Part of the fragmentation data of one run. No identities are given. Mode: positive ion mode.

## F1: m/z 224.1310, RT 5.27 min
strong (> 20 %): 182.106 208.114 209.118. medium (5–20 %): 96.078 96.088 97.966 97.975 110.077 119.090 124.899 125.063 130.027 195.102 210.120.

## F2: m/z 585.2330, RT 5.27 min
strong (> 20 %): 437.234. medium (5–20 %): 438.237.

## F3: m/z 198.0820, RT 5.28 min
strong (> 20 %): 83.086 98.024 99.013. medium (5–20 %): 70.029 70.037 72.986 80.016 99.005 99.024 115.055 116.974 141.078 184.121 196.084.

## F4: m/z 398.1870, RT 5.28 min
strong (> 20 %): 149.025 207.066. medium (5–20 %): 84.081 133.099 146.059 147.116 189.057 200.042 237.121 265.109. weak (≤ 5 %): 151.117 176.121 194.148 381.201.

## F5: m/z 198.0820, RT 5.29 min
strong (> 20 %): 70.032 98.026 99.010. medium (5–20 %): 70.028 80.019 83.085 83.093 116.979 127.052 129.074 142.076 182.107. weak (≤ 5 %): 81.025 111.081.

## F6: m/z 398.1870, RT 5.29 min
strong (> 20 %): 149.022 149.032 207.064. medium (5–20 %): 100.111 129.108 130.085 136.074 146.058 147.114 219.116 237.121 265.111 362.243 398.183.

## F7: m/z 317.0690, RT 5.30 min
strong (> 20 %): 238.218 239.221 256.227. medium (5–20 %): 192.006 235.153 253.172 256.217 257.235. weak (≤ 5 %): 91.055 114.095 145.101 189.008 204.176 217.064.

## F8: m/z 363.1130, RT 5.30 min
strong (> 20 %): 83.085 149.022 157.083 157.093 203.061 247.059 305.096. medium (5–20 %): 193.030 215.103 263.181 282.130 294.156 305.106 345.055.

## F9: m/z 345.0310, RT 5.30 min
strong (> 20 %): 327.049. medium (5–20 %): 273.166 284.038 299.056 328.052 328.063.

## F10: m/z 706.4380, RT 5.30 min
strong (> 20 %): 245.122 265.100 345.193 515.198 523.689 595.275 622.352 641.326 650.948 656.959 666.168 675.895 683.314 698.782.

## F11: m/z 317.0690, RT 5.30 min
strong (> 20 %): 238.219 239.217 256.228 256.238. medium (5–20 %): 91.055 112.076 163.143 190.018 192.144 193.056 235.109 236.142 239.233 290.096.

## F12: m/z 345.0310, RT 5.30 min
strong (> 20 %): 327.050. medium (5–20 %): 273.165 273.178 284.032 328.052. weak (≤ 5 %): 285.034 285.116.

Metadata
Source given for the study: cover crops
Preparation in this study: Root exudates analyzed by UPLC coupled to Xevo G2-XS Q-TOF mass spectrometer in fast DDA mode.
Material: root exudate
Data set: CoverCrop RootExudates LCMS/MS DDA
Keywords: cover crops
MassIVE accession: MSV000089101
